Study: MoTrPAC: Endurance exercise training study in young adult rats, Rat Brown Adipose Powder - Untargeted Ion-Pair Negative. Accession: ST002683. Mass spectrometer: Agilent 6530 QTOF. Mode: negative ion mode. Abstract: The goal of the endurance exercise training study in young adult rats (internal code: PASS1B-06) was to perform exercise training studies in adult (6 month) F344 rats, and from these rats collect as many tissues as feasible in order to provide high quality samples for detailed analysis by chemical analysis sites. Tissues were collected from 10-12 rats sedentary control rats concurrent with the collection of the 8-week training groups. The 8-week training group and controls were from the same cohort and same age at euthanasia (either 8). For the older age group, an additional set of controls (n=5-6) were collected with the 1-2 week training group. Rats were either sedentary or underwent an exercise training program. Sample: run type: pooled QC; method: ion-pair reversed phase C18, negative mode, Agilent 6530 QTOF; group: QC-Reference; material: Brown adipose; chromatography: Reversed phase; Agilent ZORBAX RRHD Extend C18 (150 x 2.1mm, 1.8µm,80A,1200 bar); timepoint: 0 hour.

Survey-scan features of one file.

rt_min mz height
1.29 1012.238 5.9e3
1.29 108.013 5.3e3
1.29 364.093 3.5e3
1.29 1130.181 3.1e3
1.29 411.984 2.2e3
1.29 81.955 2.2e3
1.29 111.948 1.9e3
1.29 307.114 1.9e3
1.31 298.115 7.4e3
1.31 174.089 7.2e3
1.31 511.162 6.1e3
1.31 886.206 5.5e3
1.31 286.062 4.7e3
1.31 131.083 4.2e3
1.31 380.093 4.2e3
1.31 769.280 3.2e3
1.31 71.015 3.1e3
1.31 288.076 3.0e3
1.31 892.262 2.8e3
1.31 101.025 2.5e3
1.31 354.153 2.4e3
1.31 242.961 2.2e3
1.33 427.128 5.9e3
1.33 628.177 4.5e3
1.33 113.025 3.4e3
1.33 1045.010 3.1e3
1.33 122.065 2.6e3
1.33 345.098 2.2e3
1.34 294.121 5.8e3
1.34 157.037 5.0e3
1.34 397.117 4.9e3
1.34 408.135 4.0e3
1.34 161.046 3.1e3
1.34 277.060 2.9e3
1.34 634.231 2.6e3
1.34 790.230 2.1e3
1.36 503.162 2.5e3
1.36 267.106 2.2e3
1.38 125.018 5.9e3
1.38 665.215 5.7e3
1.38 401.131 5.0e3
1.38 228.082 3.9e3
1.38 119.036 2.9e3
1.38 353.095 1.8e3
1.39 139.986 2.0e3
1.39 827.267 1.8e3
1.41 280.140 6.8e3
1.41 214.181 5.7e3
1.41 689.210 4.0e3
1.41 425.145 3.3e3
1.41 458.189 2.0e3
1.43 281.031 6.3e3
1.43 243.062 6.2e3
1.43 349.092 5.9e3
1.43 464.097 5.0e3
1.43 292.033 4.9e3
1.43 112.988 4.8e3
1.43 506.145 4.6e3
1.43 406.149 4.0e3
1.43 314.027 3.6e3
1.43 605.118 3.5e3
1.43 354.108 3.4e3
1.43 627.098 3.4e3
1.43 142.999 3.3e3
1.43 486.078 3.3e3
1.43 313.011 3.2e3
1.43 669.145 3.2e3
1.43 388.176 3.1e3
1.43 810.165 3.0e3
1.43 852.208 3.0e3
1.43 488.151 2.7e3
1.43 383.097 2.6e3
1.43 111.009 2.6e3
1.43 462.138 2.5e3
1.43 320.076 2.5e3
1.43 830.226 2.3e3
1.43 649.079 2.3e3
1.43 103.041 2.0e3
1.43 444.035 1.9e3
1.43 993.227 1.8e3
1.43 551.178 1.8e3
1.43 645.204 1.8e3
1.44 173.010 6.9e3
1.44 359.156 5.8e3
1.44 361.078 5.3e3
1.44 418.137 5.3e3
1.44 260.149 5.0e3
1.44 355.059 4.7e3
1.44 412.117 4.6e3
1.44 99.009 4.1e3
1.44 337.135 3.8e3
1.44 470.180 3.4e3
1.44 129.020 2.8e3
1.44 393.193 2.7e3
1.44 284.089 2.6e3
1.44 611.145 2.6e3
1.44 436.109 2.6e3
1.44 570.155 2.5e3
1.44 417.134 2.4e3
1.44 452.071 2.4e3
1.44 301.153 2.4e3
1.44 493.169 2.1e3
1.44 408.145 2.1e3
1.44 308.099 2.0e3
1.44 475.198 1.9e3
1.44 534.072 1.9e3
1.44 832.147 1.9e3
1.44 297.050 1.9e3
1.44 430.091 1.8e3
1.44 423.150 1.8e3
1.46 413.122 5.4e3
1.46 374.037 4.5e3
1.46 431.095 4.4e3
1.46 232.012 3.4e3
1.46 442.074 3.2e3
1.46 336.136 3.2e3
1.46 437.063 3.1e3
1.46 513.097 3.1e3
1.46 383.058 3.1e3
1.46 203.092 3.0e3
1.46 494.122 2.9e3
1.46 343.162 2.9e3
1.46 377.041 2.9e3
1.46 419.138 2.7e3
1.46 395.015 2.6e3
1.46 294.031 2.3e3
1.46 982.993 2.0e3
1.46 500.140 2.0e3
1.46 595.102 1.8e3
1.46 598.103 1.8e3
1.46 115.921 1.8e3
1.46 552.184 1.8e3
1.48 356.065 7.2e3
1.48 226.084 3.5e3
1.48 495.126 2.5e3
1.48 520.068 2.3e3
1.48 346.056 2.2e3
1.48 201.048 2.0e3
1.48 422.050 1.8e3
1.48 432.050 1.8e3
1.49 456.039 3.8e3
1.49 438.069 3.6e3
1.49 376.033 2.5e3
1.49 516.103 1.9e3
1.49 534.023 1.9e3
1.49 433.093 1.9e3
1.49 464.056 1.7e3
1.51 477.019 2.7e3
1.51 362.081 2.4e3
1.51 450.021 2.3e3
1.51 443.084 1.9e3
1.53 459.045 3.7e3
1.53 304.021 1.9e3
1.54 532.027 2.7e3
1.54 538.043 2.2e3
1.59 405.081 3.2e3
1.59 788.180 1.8e3
1.61 222.015 4.5e3
1.61 281.031 4.5e3
1.61 422.963 3.5e3
1.61 605.115 3.0e3
1.61 541.998 2.7e3
1.61 385.015 2.5e3
1.61 790.099 2.1e3
1.61 339.949 1.8e3
1.63 466.013 4.0e3
1.63 768.115 2.1e3
1.63 607.031 2.0e3
1.64 444.032 5.4e3
1.64 298.001 4.6e3
1.64 326.001 4.3e3
1.64 337.955 3.7e3
1.64 378.999 3.3e3
1.64 383.097 2.7e3
1.64 501.962 2.6e3
1.64 413.942 2.3e3
1.64 410.940 2.3e3
1.64 461.001 2.2e3
1.64 395.971 2.1e3
1.64 498.949 2.0e3
1.64 406.997 1.9e3
1.64 460.001 1.9e3
1.64 503.960 1.8e3
1.66 401.986 6.5e3
1.66 419.959 3.7e3
1.66 563.985 2.1e3
1.66 421.955 1.9e3
1.68 483.988 4.5e3
1.68 477.973 3.0e3
1.68 255.953 2.8e3
1.68 495.945 2.6e3
1.68 496.946 1.7e3
1.69 583.963 2.0e3
1.69 504.965 1.9e3
1.69 269.009 1.8e3
1.69 579.947 1.8e3
1.71 577.948 2.4e3
1.71 640.966 1.9e3
1.71 659.947 1.8e3
1.73 390.968 1.8e3
1.74 193.023 2.3e3
1.74 118.928 1.8e3
1.76 491.014 2.2e3
1.78 481.990 4.1e3
1.78 311.047 3.4e3
1.78 491.020 2.4e3
1.78 506.007 2.4e3
1.78 471.041 2.0e3
1.79 319.077 6.8e3
1.79 488.011 6.2e3
1.79 406.009 6.2e3
1.79 477.065 5.4e3
1.79 464.018 4.4e3
1.79 394.053 4.2e3
1.79 563.996 4.2e3
1.79 312.050 3.9e3
1.79 393.049 3.3e3
1.79 328.107 2.9e3
1.79 476.056 2.9e3
1.79 577.041 2.6e3
1.79 401.078 2.6e3
1.79 634.043 2.4e3
1.79 599.965 2.2e3
1.79 641.072 2.1e3
1.79 415.033 2.0e3
1.79 573.019 2.0e3
1.79 729.998 1.9e3
1.79 484.993 1.8e3
1.81 395.062 6.4e3
1.81 324.006 5.0e3
1.81 570.013 4.1e3
1.81 646.000 4.1e3
1.81 546.024 4.0e3
1.81 469.030 3.1e3
1.81 495.038 3.0e3
1.81 263.985 2.9e3
1.81 512.025 2.9e3
1.81 659.044 2.9e3
1.81 413.034 2.7e3
1.81 287.962 2.3e3
1.81 61.989 2.3e3
1.81 233.021 2.2e3
1.81 265.981 2.1e3
1.81 653.022 1.9e3
1.83 552.042 5.4e3
1.83 375.134 5.4e3
1.83 559.068 3.9e3
1.83 483.083 2.6e3
1.83 523.977 2.6e3
1.83 647.996 2.6e3
1.83 430.023 2.5e3
1.83 588.009 2.5e3
1.83 564.991 2.3e3
1.83 409.010 2.0e3
1.83 728.001 1.9e3
1.83 687.983 1.8e3
1.83 594.027 1.8e3
1.83 497.034 1.8e3
1.84 387.027 4.8e3
1.84 490.010 3.2e3
1.84 286.105 3.1e3
1.84 565.992 2.9e3
1.84 663.979 2.0e3
1.84 650.929 1.9e3
1.84 652.016 1.9e3
1.84 206.009 1.9e3
1.84 665.971 1.8e3
1.84 810.007 1.8e3
1.84 670.012 1.7e3
1.86 628.026 2.7e3
1.86 605.981 2.6e3
1.88 146.966 2.7e3
1.88 116.972 2.1e3
1.89 505.000 4.0e3
1.91 340.994 3.8e3
1.91 475.970 2.5e3
1.91 173.013 2.4e3
1.91 395.977 1.9e3
1.93 516.954 5.9e3
1.93 318.975 4.3e3
1.93 374.926 3.3e3
1.93 223.020 3.2e3
1.93 550.890 3.0e3
1.93 738.953 2.8e3
1.93 270.943 1.9e3
1.93 636.968 1.8e3
1.94 232.869 3.8e3
1.94 662.985 3.2e3
1.94 536.907 2.7e3
1.94 610.903 2.2e3
1.94 440.968 2.2e3
1.94 522.972 2.1e3
1.94 756.942 2.1e3
1.94 370.921 2.1e3
1.94 600.956 2.0e3
1.94 456.932 2.0e3
1.94 376.922 1.9e3
1.94 245.034 1.8e3
1.94 622.001 1.8e3
1.94 472.968 1.8e3
1.94 575.952 1.8e3
1.96 680.960 2.9e3
1.96 740.945 2.4e3
1.96 368.153 1.9e3
1.96 383.009 1.8e3
1.98 632.956 3.4e3
1.98 564.985 3.2e3
1.98 396.875 2.9e3
1.98 450.925 2.7e3
1.98 560.984 2.4e3
1.98 762.965 1.8e3
1.99 400.979 6.2e3
1.99 378.905 3.6e3
1.99 587.002 3.4e3
1.99 494.938 3.0e3
1.99 557.974 2.9e3
1.99 732.935 2.7e3
1.99 692.912 2.6e3
1.99 641.975 2.4e3
1.99 472.867 2.3e3
1.99 559.972 2.3e3
1.99 577.943 2.1e3
1.99 634.889 2.0e3
1.99 709.021 1.9e3
1.99 593.945 1.9e3
1.99 390.860 1.8e3
2.01 476.965 5.9e3
2.01 580.984 5.3e3
2.01 394.961 3.5e3
2.01 554.874 3.1e3
2.01 734.924 3.0e3
2.01 552.886 3.0e3
2.01 436.946 2.8e3
2.01 518.951 2.6e3
2.01 632.890 2.4e3
2.01 650.932 2.4e3
2.01 550.952 2.3e3
2.01 785.008 2.2e3
2.01 690.913 2.1e3
2.01 428.932 2.1e3
2.01 714.890 1.9e3
2.01 399.984 1.9e3
2.01 642.976 1.8e3
2.01 358.947 1.8e3
2.01 432.953 1.8e3
2.03 416.977 6.3e3
2.03 296.900 4.0e3
2.03 614.924 3.5e3
2.03 534.920 3.4e3
2.03 614.983 3.4e3
2.03 321.019 3.2e3
2.03 796.962 2.8e3
2.03 450.920 2.7e3
2.03 293.021 2.7e3
2.03 674.941 2.5e3
2.03 652.927 2.5e3
2.03 618.915 2.2e3
2.03 528.908 2.2e3
2.03 412.935 2.0e3
2.03 403.020 2.0e3
2.03 628.874 2.0e3
2.03 774.914 1.9e3
2.03 814.930 1.8e3
2.03 816.928 1.8e3
2.04 574.953 5.6e3
2.04 720.976 4.9e3
2.04 576.941 4.7e3
2.04 217.854 4.2e3
2.04 490.964 3.8e3
2.04 658.944 3.7e3
2.04 315.002 3.2e3
2.04 644.988 3.0e3
2.04 572.963 2.9e3
2.04 716.953 2.6e3
2.04 252.969 2.5e3
2.04 636.879 2.3e3
2.04 596.954 2.3e3
2.04 716.890 2.3e3
2.04 634.954 2.1e3
2.04 533.012 2.1e3
2.04 514.953 2.1e3
2.04 511.946 2.1e3
2.04 710.887 1.8e3
2.04 436.074 1.8e3
2.04 142.020 1.8e3
2.04 533.916 1.7e3
2.06 621.001 6.7e3
2.06 434.950 6.2e3
2.06 562.987 6.1e3
2.06 482.983 5.4e3
2.06 714.960 4.9e3
2.06 250.972 4.6e3
2.06 592.938 4.5e3
2.06 414.978 4.2e3
2.06 640.970 4.2e3
2.06 627.018 4.1e3
2.06 598.956 4.0e3
2.06 532.923 3.9e3
2.06 703.004 3.9e3
2.06 610.912 2.8e3
